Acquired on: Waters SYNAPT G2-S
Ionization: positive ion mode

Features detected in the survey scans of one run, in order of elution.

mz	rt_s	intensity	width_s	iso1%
773.624	888	1.3e4	41	-
768.671	888	9.0e3	35	-
902.816	888	7.6e3	23	70
495.404	888	7.1e3	41	-
596.596	888	7.0e3	75	-
648.628	888	5.9e3	12	-
688.619	888	5.5e3	12	-
109.101	888	3.9e3	212	-
273.258	891	9.5e3	84	-
815.617	891	7.3e3	52	-
411.396	891	5.8e3	119	-
577.554	891	5.8e3	52	-
799.640	891	5.8e3	32	-
675.553	891	5.4e3	32	-
843.677	891	4.9e3	24	-
551.539	891	4.9e3	46	-
629.549	891	4.7e3	26	-
601.552	891	4.5e3	35	-
563.537	891	4.3e3	24	-
599.536	891	4.2e3	29	-
573.520	891	4.2e3	26	-
857.696	891	4.2e3	29	-
663.533	894	9.5e3	20	-
775.591	894	9.2e3	55	55
754.654	894	6.2e3	35	-
603.569	894	4.7e3	38	-
675.921	894	3.8e3	23	-
175.148	894	3.7e3	20	-
909.700	897	8.0e3	40	-
853.724	897	6.3e3	32	-
633.580	897	5.4e3	29	-
937.639	897	4.7e3	14	-
728.589	897	4.2e3	23	-
653.907	897	4.1e3	43	-
935.712	902	5.1e3	14	-
591.569	902	5.1e3	38	-
479.481	905	1.4e4	40	-
505.497	905	1.0e4	35	-
839.670	905	5.4e3	29	-
813.656	905	5.2e3	49	-
444.333	905	4.6e3	116	-
549.452	905	4.2e3	20	-
214.253	905	4.0e3	55	-
731.561	908	1.4e4	29	52
710.628	908	1.3e4	29	-
437.362	908	6.6e3	21	-
621.581	908	5.4e3	21	-
829.632	908	5.1e3	38	-
627.567	908	4.4e3	26	-
917.712	908	4.0e3	17	-
736.645	911	1.2e4	29	-
732.832	911	6.4e3	12	-
835.605	911	6.2e3	24	-
869.665	911	6.2e3	29	-
814.670	911	5.9e3	29	-
855.652	911	5.7e3	32	-
819.641	911	4.8e3	26	-
853.687	911	4.6e3	18	-
579.569	911	4.5e3	35	-
415.273	911	4.1e3	18	-
456.317	911	4.0e3	38	-
956.864	914	1.0e4	15	69
801.654	914	8.4e3	43	-
721.478	914	8.1e3	29	61
719.558	914	5.8e3	18	-
843.648	914	5.6e3	43	-
601.374	914	4.6e3	422	-
881.665	914	4.2e3	12	-
745.577	917	1.4e4	29	52
493.497	917	1.2e4	35	-
783.588	917	1.1e4	26	55
724.644	917	1.1e4	26	53
762.660	917	1.1e4	26	-
841.680	917	8.5e3	61	-
857.667	917	7.9e3	52	59
911.711	917	6.9e3	38	-
703.581	917	6.9e3	18	-
768.615	917	6.1e3	20	-
827.669	917	5.9e3	35	-
698.629	917	4.9e3	20	-
425.368	917	4.4e3	15	-
965.670	917	4.1e3	12	-
519.513	920	8.0e3	29	-
881.757	920	7.0e3	32	-
605.584	920	6.7e3	43	-
803.624	920	6.5e3	40	-
937.727	920	6.1e3	32	-
158.154	920	6.1e3	481	-
635.597	923	1.2e4	26	48
829.687	923	9.4e3	58	-
883.681	923	8.6e3	35	-
828.691	923	8.4e3	35	-
849.627	923	8.2e3	20	-
867.699	923	7.7e3	38	64
833.654	923	7.0e3	41	-
855.700	923	6.7e3	44	-
787.637	923	5.9e3	44	-
816.682	923	5.4e3	37	76
893.717	923	5.1e3	40	-
809.605	923	5.1e3	14	-
